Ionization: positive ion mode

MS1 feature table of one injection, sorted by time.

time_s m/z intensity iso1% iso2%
1024 748.587 4.5e1 - -
1024 570.599 4.2e1 - -
1024 906.728 3.7e1 - -
1025 532.478 1.2e2 - -
1025 527.430 1.1e2 - -
1025 613.520 1.1e2 - -
1025 492.441 1.1e2 - -
1025 597.504 9.9e1 - -
1025 408.357 8.8e1 - -
1025 504.447 7.7e1 - -
1025 920.725 6.4e1 - -
1025 833.245 4.7e1 - -
1025 834.654 4.6e1 - -
1025 432.358 3.5e1 - -
1025 635.590 1.2e2 - -
1025 447.356 1.2e2 - -
1025 517.440 1.1e2 - -
1025 513.419 1.1e2 - -
1025 464.411 9.9e1 - -
1025 450.404 9.9e1 - -
1025 643.556 9.6e1 - -
1025 489.412 9.4e1 - -
1025 660.521 9.1e1 - -
1025 539.529 9.1e1 - -
1025 541.450 9.0e1 - -
1025 516.434 8.3e1 - -
1025 581.495 8.3e1 - -
1025 395.337 8.0e1 - -
1025 705.531 6.7e1 - -
1025 583.606 5.8e1 - -
1025 713.597 5.3e1 - -
1025 832.257 5.0e1 - -
1025 427.396 4.8e1 - -
1026 565.548 1.2e2 - -
1026 466.411 1.1e2 - -
1026 629.553 1.1e2 - -
1026 660.625 9.8e1 - -
1026 476.413 8.7e1 - -
1026 425.376 7.8e1 - -
1026 658.634 6.8e1 - -
1026 729.633 5.5e1 - -
1026 791.584 5.1e1 - -
1026 473.373 1.2e2 - -
1026 698.607 1.1e2 - -
1026 463.398 1.1e2 - -
1026 453.405 9.7e1 - -
1026 603.548 9.5e1 - -
1026 380.330 9.5e1 - -
1026 612.186 7.3e1 - -
1026 413.282 5.6e1 - -
1026 402.295 5.2e1 - -
1027 588.545 1.2e2 - -
1027 459.356 1.1e2 - -
1027 491.423 1.1e2 - -
1027 475.400 1.1e2 - -
1027 568.475 9.7e1 - -
1027 423.362 8.8e1 - -
1027 502.414 8.5e1 - -
1027 467.431 7.5e1 - -
1027 688.661 7.3e1 - -
1027 554.447 7.0e1 - -
1027 417.313 6.9e1 - -
1027 354.288 6.5e1 - -
1027 397.337 6.4e1 - -
1027 661.655 4.8e1 - -
1027 533.474 1.2e2 - -
1027 605.564 1.1e2 - -
1027 540.451 1.0e2 - -
1027 692.682 7.9e1 - -
1027 526.536 7.3e1 - -
1027 533.361 6.6e1 - -
1027 728.602 6.4e1 - -
1027 497.476 6.3e1 - -
1027 355.284 5.6e1 - -
1027 382.338 5.1e1 - -
1027 635.426 5.0e1 - -
1027 677.473 4.1e1 - -
1027 103.957 3.6e1 - -
1028 523.488 1.1e2 - -
1028 513.423 1.1e2 - -
1028 478.435 1.0e2 - -
1028 501.409 9.5e1 - -
1028 437.383 9.4e1 - -
1028 597.517 9.1e1 - -
1028 439.394 9.1e1 - -
1028 504.439 8.5e1 - -
1028 395.343 8.3e1 - -
1028 639.550 8.2e1 - -
1028 726.648 7.9e1 - -
1028 667.573 7.3e1 - -
1028 368.310 6.3e1 - -
1028 666.583 5.7e1 - -
1028 719.561 5.2e1 - -
1028 416.310 4.4e1 - -
1028 921.723 4.4e1 - -
1028 506.460 1.2e2 - -
1028 568.578 1.1e2 - -
1028 501.415 8.5e1 - -
1028 725.606 6.0e1 - -
1028 457.356 5.5e1 - -
1028 832.242 5.1e1 - -
1028 430.331 4.5e1 - -
1028 195.121 4.3e1 - -
1029 459.346 1.1e2 - -
1029 451.393 1.1e2 - -
1029 575.523 9.9e1 - -
1029 644.610 9.7e1 - -
1029 466.423 9.5e1 - -
1029 701.586 9.1e1 - -
1029 595.605 7.0e1 - -
1029 505.321 3.8e1 - -
1029 461.384 1.1e2 - -
1029 616.577 1.1e2 - -
1029 493.436 1.0e2 - -
1029 616.478 1.0e2 - -
1029 467.418 1.0e2 - -
1029 411.359 9.2e1 - -
1029 394.343 8.9e1 - -
1029 407.334 7.6e1 - -
1029 421.353 7.0e1 - -
1029 747.572 6.8e1 - -
1029 693.493 5.9e1 - -
1029 788.621 5.8e1 - -
1029 793.570 5.3e1 - -
1029 369.319 4.8e1 - -
1029 406.331 4.2e1 - -
1029 832.661 3.7e1 - -
1029 251.187 3.6e1 - -
1030 465.410 1.1e2 - -
1030 642.571 1.1e2 - -
1030 585.497 1.1e2 - -
1030 540.542 1.0e2 - -
1030 659.534 1.0e2 - -
1030 627.541 1.0e2 - -
1030 435.368 8.0e1 - -
1030 502.423 7.7e1 - -
1030 689.532 6.8e1 - -
1030 611.192 6.3e1 - -
1030 182.192 4.6e1 - -
1030 470.458 4.3e1 - -
1030 359.235 4.1e1 - -
1030 449.382 1.1e2 - -
1030 613.518 1.0e2 - -
1030 591.563 9.4e1 - -
1030 638.655 8.7e1 - -
1030 405.319 7.8e1 - -
1030 102.091 7.4e1 - -
1030 663.477 5.9e1 - -
1031 335.281 1.1e2 - -
1031 477.412 1.1e2 - -
1031 515.428 1.0e2 - -
1031 479.430 9.7e1 - -
1031 453.413 8.2e1 - -
1031 313.237 7.7e1 - -
1031 420.334 7.5e1 - -
1031 539.430 7.0e1 - -
1031 533.371 6.9e1 - -
1031 413.276 5.7e1 - -
1031 745.586 5.7e1 - -
1031 336.299 5.6e1 - -
1031 623.633 5.4e1 - -
1031 412.388 5.3e1 - -
1031 495.369 4.8e1 - -
1031 456.445 4.4e1 - -
1031 737.604 4.0e1 - -
1031 404.320 3.0e1 - -
1031 646.623 1.2e2 - -
1031 624.541 8.0e1 - -
1031 690.673 7.6e1 - -
1031 422.364 7.3e1 - -
1031 514.428 6.6e1 - -
1031 444.337 5.9e1 - -
1031 433.357 5.6e1 - -
1031 497.486 5.3e1 - -
1032 545.473 1.1e2 - -
1032 558.485 1.0e2 - -
1032 570.608 3.5e1 - -
1032 554.561 1.2e2 - -
1032 532.472 1.2e2 - -
1032 610.614 1.1e2 - -
1032 459.352 1.1e2 - -
1032 493.443 1.1e2 - -
1032 450.400 9.4e1 - -
1032 599.525 8.4e1 - -
1032 399.316 8.1e1 - -
1032 397.345 7.0e1 - -
1032 215.130 4.6e1 - -
1033 495.459 1.0e2 - -
1033 526.526 9.8e1 - -
1033 408.358 8.8e1 - -
1033 672.538 8.5e1 - -
1033 685.584 8.0e1 - -
1033 381.321 7.0e1 - -
1033 383.330 5.9e1 - -
1033 579.460 5.5e1 - -
1033 511.391 5.4e1 - -
1033 706.511 4.4e1 - -
1033 431.339 4.3e1 - -
1033 754.649 4.1e1 - -
1033 723.494 3.8e1 - -
